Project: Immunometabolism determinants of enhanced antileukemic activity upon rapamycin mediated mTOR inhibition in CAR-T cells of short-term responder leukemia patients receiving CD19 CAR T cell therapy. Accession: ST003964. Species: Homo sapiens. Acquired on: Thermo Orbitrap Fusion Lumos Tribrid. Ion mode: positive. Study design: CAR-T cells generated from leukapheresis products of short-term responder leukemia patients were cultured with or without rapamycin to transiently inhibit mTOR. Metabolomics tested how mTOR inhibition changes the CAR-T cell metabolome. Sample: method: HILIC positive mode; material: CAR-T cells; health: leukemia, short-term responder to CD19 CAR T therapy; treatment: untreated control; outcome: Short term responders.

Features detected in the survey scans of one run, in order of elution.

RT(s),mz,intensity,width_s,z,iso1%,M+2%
94,270.2792,1.3e5,71,-,-,-
94,120.0808,1.2e5,20,-,-,-
94,313.2738,1.2e5,24,-,-,-
94,376.2329,1.2e5,17,-,-,-
95,228.2324,3.4e5,25,-,-,-
95,88.0757,2.8e5,9,-,-,-
95,318.1912,1.9e5,20,-,-,-
95,295.1906,1.5e5,9,-,-,-
95,125.0961,1.3e5,24,-,-,-
95,221.1173,1.2e5,21,-,-,-
95,416.3522,4.5e5,4,1,24,-
95,372.1016,2.3e5,28,-,-,-
95,295.2270,1.5e5,10,-,-,-
95,354.3366,1.5e5,27,-,-,-
96,271.0143,7.1e5,203,-,-,-
96,438.3788,3.2e5,27,-,-,-
96,408.2229,1.4e5,14,-,-,-
97,663.4535,1.2e6,255,1,52,15
97,289.2569,8.1e5,20,-,-,-
97,250.0253,5.7e5,219,-,-,-
97,144.9888,4.5e5,13,-,-,-
97,310.2015,4.3e5,32,-,-,-
97,680.4797,4.1e5,233,-,-,-
97,102.1311,3.3e5,17,-,-,-
97,268.9234,3.2e5,4,-,-,-
97,232.9983,3.2e5,6,-,-,-
97,807.5625,2.9e5,10,-,-,-
97,336.3262,2.8e5,27,-,-,-
97,270.1912,2.7e5,5,-,-,-
97,352.1966,2.6e5,6,-,-,-
97,336.2018,2.5e5,10,-,-,-
97,214.9876,2.4e5,3,-,-,-
97,805.5480,2.4e5,8,-,-,-
97,297.2426,2.2e5,7,-,-,-
97,253.1646,2.2e5,4,-,-,-
97,153.0911,2.0e5,13,-,-,-
97,334.1861,1.9e5,11,-,-,-
97,398.2384,1.9e5,7,-,-,-
97,410.2387,1.8e5,9,-,-,-
97,348.2015,1.8e5,6,-,-,-
97,392.2278,1.7e5,8,-,-,-
97,209.1172,1.5e5,22,-,-,-
97,324.2016,1.4e5,9,-,-,-
97,255.1230,1.3e5,4,-,-,-
97,253.1798,1.2e5,7,-,-,-
97,325.2010,1.2e5,10,-,-,-
97,238.1440,1.2e5,10,-,-,-
97,123.0804,9.8e5,29,-,-,-
97,311.1854,8.1e5,3,-,-,-
97,207.1240,5.4e5,21,-,-,-
97,783.5643,4.1e5,16,-,-,-
97,208.1696,4.0e5,34,-,-,-
97,276.1959,4.0e5,21,-,-,-
97,431.2063,3.6e5,4,1,34,-
97,121.1012,3.4e5,15,-,-,-
97,279.2319,3.2e5,5,-,-,-
97,448.1647,3.1e5,2,-,-,-
97,628.1945,2.5e5,27,-,-,-
97,482.4048,2.3e5,35,-,-,-
97,101.0597,2.2e5,10,-,-,-
97,183.1017,2.0e5,6,-,-,-
97,79.0416,2.0e5,28,-,-,-
97,781.5483,1.9e5,12,-,-,-
97,373.0982,1.9e5,13,-,-,-
97,193.1223,1.8e5,8,-,-,-
97,757.5483,1.8e5,9,-,-,-
97,195.1380,1.8e5,10,-,-,-
97,165.0911,1.8e5,8,-,-,-
97,141.0910,1.8e5,14,-,-,-
97,270.2428,1.7e5,21,-,-,-
97,256.2636,1.7e5,43,-,-,-
97,274.1649,1.7e5,15,-,-,-
97,93.0699,1.7e5,12,-,-,-
97,356.0702,1.6e5,32,-,-,-
97,267.1956,1.6e5,7,-,-,-
97,309.2061,1.6e5,6,-,-,-
97,237.1122,1.6e5,14,-,-,-
97,293.1748,1.5e5,8,-,-,-
97,139.1117,1.5e5,12,-,-,-
97,186.1489,1.5e5,15,-,-,-
97,295.2099,1.5e5,7,-,-,-
97,362.2174,1.4e5,6,-,-,-
97,155.1066,1.4e5,14,-,-,-
97,254.1751,1.4e5,24,-,-,-
97,167.1067,1.4e5,16,-,-,-
97,304.1757,1.4e5,9,-,-,-
97,133.1012,1.4e5,17,-,-,-
97,227.2119,1.4e5,8,-,-,-
97,332.2070,1.3e5,12,-,-,-
97,380.2644,1.3e5,16,-,-,-
97,147.0553,1.3e5,8,-,-,-
97,383.2640,1.3e5,5,-,-,-
97,228.1595,1.2e5,6,-,-,-
97,227.1278,1.2e5,20,-,-,-
97,164.1071,1.2e5,16,-,-,-
98,130.1590,1.4e6,4,-,-,-
98,97.0648,6.8e5,12,-,-,-
98,211.9932,4.1e5,171,-,-,-
98,352.3210,4.0e5,24,1,32,-
98,223.0638,3.6e5,71,-,-,-
98,109.1012,3.5e5,19,-,-,-
98,279.0934,3.5e5,20,1,30,-
98,290.1602,2.8e5,12,-,-,-
98,130.0862,2.7e5,7,-,-,-
98,448.2331,2.7e5,4,-,-,-
98,123.1168,2.6e5,21,-,-,-
98,136.1121,2.4e5,6,-,-,-
98,115.0753,2.2e5,14,-,-,-
98,99.0441,2.1e5,14,-,-,-
98,139.0754,2.1e5,12,-,-,-
98,465.1908,1.9e5,2,-,-,-
98,251.2007,1.8e5,12,-,-,-
98,429.0886,1.8e5,28,-,-,-
98,531.4075,1.7e5,49,-,-,-
98,154.1226,1.6e5,27,-,-,-
98,350.1810,1.5e5,6,-,-,-
98,123.0916,1.5e5,19,-,-,-
98,314.2177,1.5e5,4,-,-,-
98,218.1540,1.5e5,28,-,-,-
98,444.2132,1.4e5,2,-,-,-
98,271.1665,1.4e5,4,-,-,-
98,380.2278,1.4e5,19,-,-,-
98,281.0511,1.3e5,42,-,-,-
98,236.1284,1.3e5,9,-,-,-
98,255.1590,1.3e5,14,-,-,-
98,267.1592,1.3e5,21,-,-,-
98,211.1330,1.3e5,14,-,-,-
98,436.2539,1.2e5,9,-,-,-
98,165.1134,1.3e6,4,1,12,-
98,297.1335,8.9e5,5,1,13,-
98,655.3151,5.2e5,3,1,35,-
98,111.0804,3.2e5,10,-,-,-
98,137.0961,3.0e5,9,-,-,-
98,251.1853,2.7e5,23,-,-,-
98,272.1503,2.5e5,17,-,-,-
98,208.9986,2.4e5,23,-,-,-
98,258.2064,1.9e5,38,-,-,-
98,179.1067,1.9e5,10,-,-,-
98,681.4831,1.9e5,27,-,-,-
98,109.0648,1.8e5,10,-,-,-
98,297.0826,1.8e5,24,-,-,-
98,169.0971,1.8e5,6,-,-,-
98,151.1117,1.8e5,13,-,-,-
98,292.1906,1.6e5,7,-,-,-
98,168.1132,1.4e5,7,-,-,-
98,207.1379,1.4e5,6,-,-,-
98,406.2437,1.3e5,4,-,-,-
98,368.1917,1.2e5,3,-,-,-
98,227.2006,1.2e5,6,-,-,-
98,408.3685,1.2e5,7,-,-,-
99,294.2065,7.4e5,7,-,-,-
99,95.0855,4.8e5,13,-,-,-
99,118.0651,4.4e5,9,-,-,-
99,311.2695,3.3e5,2,-,-,-
99,144.9888,3.2e5,7,-,-,-
99,447.2011,2.9e5,4,-,-,-
99,325.2222,2.8e5,4,-,-,-
99,105.0699,2.6e5,10,-,-,-
99,133.0648,2.2e5,4,-,-,-
99,214.1438,1.9e5,4,-,-,-
99,152.1070,1.9e5,7,-,-,-
99,81.0699,1.8e5,10,-,-,-
99,426.2335,1.7e5,3,-,-,-
99,269.2112,1.7e5,9,-,-,-
99,222.1490,1.6e5,17,-,-,-
99,153.1022,1.6e5,5,-,-,-
99,241.1436,1.6e5,7,-,-,-
99,378.2122,1.5e5,26,-,-,-
99,237.1487,1.5e5,9,-,-,-
99,364.1967,1.5e5,9,-,-,-
99,210.1853,1.4e5,9,-,-,-
99,281.1749,1.3e5,7,-,-,-
99,420.2592,1.3e5,6,-,-,-
99,229.1435,1.3e5,7,-,-,-
99,224.1647,1.2e5,8,-,-,-
99,385.2735,6.9e5,4,1,33,-
99,387.2893,5.6e5,4,1,27,-
99,429.1906,4.9e5,6,1,23,-
99,230.1401,4.2e5,7,-,-,-
99,430.3008,2.5e5,3,-,-,-
99,117.1022,2.2e5,2,-,-,-
99,453.3687,2.2e5,3,-,-,-
99,169.0859,2.0e5,15,-,-,-
99,242.1752,2.0e5,6,-,-,-
99,702.2127,1.9e5,22,-,-,-
99,227.1756,1.7e5,2,-,-,-
99,311.2055,1.7e5,6,-,-,-
99,212.1282,1.5e5,24,-,-,-
99,472.2750,1.4e5,7,-,-,-
99,537.5350,1.2e5,15,-,-,-
100,474.4148,3.4e5,3,-,-,-
100,363.2894,3.4e5,4,-,-,-
100,361.2735,3.3e5,4,-,-,-
100,389.3051,2.8e5,4,-,-,-
100,107.0855,2.3e5,55,-,-,-
100,446.3836,2.1e5,4,-,-,-
100,328.2331,2.1e5,3,-,-,-
100,200.1281,1.5e5,45,-,-,-
100,394.1552,1.2e5,3,-,-,-
100,226.1803,1.2e6,6,1,15,-
100,244.1908,1.0e6,6,1,18,-
100,339.2892,4.5e5,9,1,27,-
100,96.0444,3.2e5,3,-,-,-
100,474.3268,2.9e5,3,-,-,-
100,254.2115,2.4e5,5,-,-,-
100,230.0041,2.2e5,20,-,-,-
100,445.1201,2.0e5,29,-,-,-
100,113.0597,1.7e5,19,-,-,-
100,154.0863,1.2e5,22,-,-,-
101,144.9886,2.9e5,10,-,-,-
101,248.0590,2.2e5,29,-,-,-
101,272.2220,2.2e5,5,-,-,-
101,230.1751,2.1e5,9,-,-,-
101,207.1492,1.3e5,11,-,-,-
101,346.2584,1.3e5,4,-,-,-
101,231.1240,1.2e5,13,-,-,-
102,372.2590,3.4e5,3,-,-,-
102,212.1645,3.2e5,7,-,-,-
102,280.1908,1.7e5,8,-,-,-
102,754.5703,1.6e5,12,-,-,-
102,243.2068,1.4e5,5,-,-,-
102,321.3153,1.3e5,31,-,-,-
102,337.2738,1.2e5,10,-,-,-
102,745.5550,1.2e5,19,-,-,-
102,555.1760,1.2e5,13,-,-,-
103,629.1952,1.8e5,24,-,-,-
103,768.5525,5.1e5,80,-,-,-
103,416.2855,3.3e5,4,-,-,-
103,401.1595,2.1e5,8,-,-,-
103,778.5727,1.9e5,32,-,-,-
103,283.1177,1.7e5,6,-,-,-
103,748.5266,1.7e5,29,-,-,-
103,706.5375,1.5e5,9,-,-,-
103,190.1438,1.4e5,6,-,-,-
103,289.2934,1.3e5,12,-,-,-
103,284.3313,1.2e5,12,-,-,-
104,196.0968,1.4e5,4,-,-,-
104,766.5364,1.3e5,7,-,-,-
104,139.0502,1.2e5,9,-,-,-
105,121.9662,1.2e6,3,-,-,-
105,300.2019,3.5e5,11,-,-,-
105,179.1179,2.8e5,17,-,-,-
105,97.0396,2.3e5,6,-,-,-
105,808.5793,1.3e5,22,-,-,-
105,290.2691,1.3e5,12,-,-,-
106,814.6862,1.5e5,19,-,-,-
106,733.5548,1.2e5,65,-,-,-
106,460.3113,2.7e5,4,-,-,-
106,314.2174,2.4e5,4,-,-,-
107,289.0073,2.0e5,2,-,-,-
107,718.5371,1.9e5,49,-,-,-
107,167.1543,1.6e5,4,-,-,-
107,251.9751,1.2e5,4,-,-,-
108,724.5265,3.8e5,71,-,-,-
108,117.0659,2.5e5,3,-,-,-
109,726.5386,1.2e5,8,-,-,-
109,81.0447,6.7e5,6,-,-,-
109,144.9754,3.0e5,5,-,-,-
109,153.1386,1.6e5,8,-,-,-
109,212.1492,1.6e5,5,-,-,-
109,520.3323,1.3e5,20,-,-,-
110,217.1047,6.2e5,4,-,-,-
110,89.0710,4.6e5,4,-,-,-
110,400.3784,2.2e5,10,-,-,-
110,135.0804,2.0e5,7,-,-,-
110,504.3373,1.7e5,4,-,-,-
110,163.1482,1.2e5,9,-,-,-
110,164.0069,1.2e5,24,-,-,-
110,202.2165,9.4e5,21,-,-,-
110,198.1853,5.2e5,6,-,-,-
110,256.2999,4.2e5,20,-,-,-
110,266.1728,3.6e5,6,-,-,-
110,299.1490,3.2e5,4,-,-,-
110,358.2435,2.5e5,6,-,-,-
110,165.0758,2.3e5,3,-,-,-
110,321.1309,2.2e5,4,-,-,-
110,133.0859,2.0e5,6,-,-,-
110,346.1314,1.5e5,17,-,-,-
111,168.1230,9.1e5,4,-,-,-
111,89.0597,5.1e5,5,-,-,-
111,394.1551,5.0e5,6,1,31,-
112,173.0785,1.0e6,4,-,-,-
112,770.5650,1.8e5,27,-,-,-
112,200.2009,1.4e5,19,-,-,-
112,211.9975,1.3e5,5,-,-,-
112,180.1748,2.6e5,5,-,-,-
112,193.0064,2.0e5,14,-,-,-
112,227.1644,1.2e5,7,-,-,-
113,124.0522,4.6e5,2,-,-,-
113,384.3835,4.5e5,10,1,32,-
113,179.0353,2.9e5,19,-,-,-
113,725.5297,1.9e5,64,-,-,-
113,272.0150,1.3e5,6,-,-,-
113,80.0494,1.2e6,3,-,-,-
113,210.0091,4.1e5,215,-,-,-
113,378.0711,2.3e5,3,-,-,-
113,785.5010,1.2e5,2,-,-,-
114,119.0604,6.3e5,4,-,-,-
114,261.1309,2.2e5,5,-,-,-
114,361.0448,1.6e5,4,-,-,-
114,356.3522,1.6e5,6,-,-,-
114,203.2199,1.2e5,23,-,-,-
114,647.4584,7.4e5,82,-,-,-
114,752.5571,4.8e5,61,-,-,-
114,256.1755,4.3e5,5,-,-,-
114,750.5416,3.3e5,67,1,52,-
114,372.3470,2.8e5,10,-,-,-
114,299.0619,2.2e5,10,-,-,-
114,96.0444,2.0e5,5,-,-,-
114,548.3270,1.7e5,31,-,-,-
115,747.5715,2.8e5,62,1,41,-
115,744.5527,2.3e5,49,-,-,-
115,402.2697,2.0e5,5,-,-,-
116,200.1453,1.4e5,6,-,-,-
117,102.1313,2.7e5,30,-,-,-
117,774.5984,1.3e5,7,-,-,-
117,536.1651,1.2e5,22,-,-,-
117,650.6433,1.2e5,7,-,-,-
118,512.4154,1.4e5,32,-,-,-
118,446.2958,1.6e5,5,-,-,-
119,254.0241,1.8e5,28,-,-,-
120,81.0447,7.2e5,4,-,-,-
120,283.1752,6.6e5,6,1,19,-
120,230.1752,4.7e5,6,-,-,-
120,453.3688,2.3e5,6,1,35,-
120,300.2019,9.5e5,5,1,15,-
120,212.1645,6.9e5,8,1,13,-
121,753.5608,2.2e5,24,-,-,-
121,812.6948,9.0e5,5,-,-,-
121,102.1313,5.4e5,8,-,-,-
121,144.9888,4.3e5,22,-,-,-
121,632.6327,2.7e5,5,1,45,-
122,794.6846,3.3e5,5,1,45,-
122,224.1283,1.3e5,18,-,-,-
122,212.1282,1.2e5,21,-,-,-
122,205.1699,1.2e5,51,-,-,-
122,121.9662,1.3e6,8,-,-,-
122,792.6703,5.1e5,5,1,74,-
122,630.6181,4.6e5,5,1,50,-
122,798.6806,1.5e5,4,-,-,-
122,808.6642,1.2e5,5,-,-,-
123,139.1230,7.7e5,5,-,-,-
123,81.0447,7.4e5,13,-,-,-
123,144.9760,2.7e5,5,-,-,-
123,648.6282,1.4e5,6,-,-,-
123,139.0502,1.2e5,70,-,-,-
124,100.0757,6.9e5,15,-,-,-
124,254.0244,1.5e5,5,-,-,-
124,784.6647,6.7e5,5,1,55,18
124,766.6540,2.9e5,6,1,56,-
124,604.6025,2.4e5,5,1,52,-
124,230.2480,2.0e5,36,-,-,-
124,206.1386,1.2e5,6,-,-,-
125,344.2278,1.2e6,6,1,15,-
125,102.1234,1.9e5,4,-,-,-
125,758.5677,1.5e5,47,-,-,-
125,426.3941,1.2e5,34,-,-,-
126,327.2014,3.3e5,6,-,-,-
126,702.5866,2.6e5,4,-,-,-
126,756.6333,2.5e5,5,1,53,-
126,576.5712,1.6e5,4,-,-,-
126,738.6237,1.2e5,4,-,-,-
127,746.5679,5.3e5,63,-,-,-
127,540.5346,2.3e5,5,1,38,-
127,148.0968,6.4e5,57,-,-,-
127,254.2479,2.2e5,7,-,-,-
127,310.9185,1.2e5,49,-,-,-
128,730.5734,1.2e5,46,-,-,-
128,123.9644,6.6e5,46,-,-,-
128,299.1491,3.6e5,6,-,-,-
128,96.0444,2.3e5,6,-,-,-
128,548.5399,1.3e5,6,-,-,-
128,468.1079,1.3e5,8,-,-,-
128,126.9720,1.2e5,25,-,-,-
128,745.5555,1.2e5,13,-,-,-
129,139.1230,7.8e5,8,-,-,-
129,135.0804,2.9e5,6,-,-,-
129,165.0757,2.1e5,6,-,-,-
129,168.0655,1.9e5,10,-,-,-
129,710.5926,1.5e5,7,-,-,-
129,316.1755,1.3e5,6,-,-,-
129,110.0212,1.2e5,5,-,-,-
129,728.6020,2.4e5,6,1,63,-
129,321.1309,2.2e5,6,-,-,-
129,371.2274,1.9e5,6,-,-,-
129,210.1126,1.4e5,32,-,-,-
130,388.2540,1.0e6,6,1,19,-
130,164.0069,1.5e5,37,-,-,-
131,102.1309,4.6e5,14,-,-,-
131,144.9899,3.4e5,4,-,-,-
131,90.0549,1.3e5,6,-,-,-
131,240.2323,1.3e5,8,-,-,-
132,682.5611,1.1e6,6,1,51,15
132,157.1699,3.2e5,96,-,-,-
132,264.2687,2.9e5,5,-,-,-
132,293.2225,1.4e5,42,-,-,-
132,538.5191,1.3e5,8,-,-,-
132,282.2794,1.2e5,9,-,-,-
132,520.5085,1.1e6,5,1,36,-
132,722.5533,2.2e5,4,-,-,-
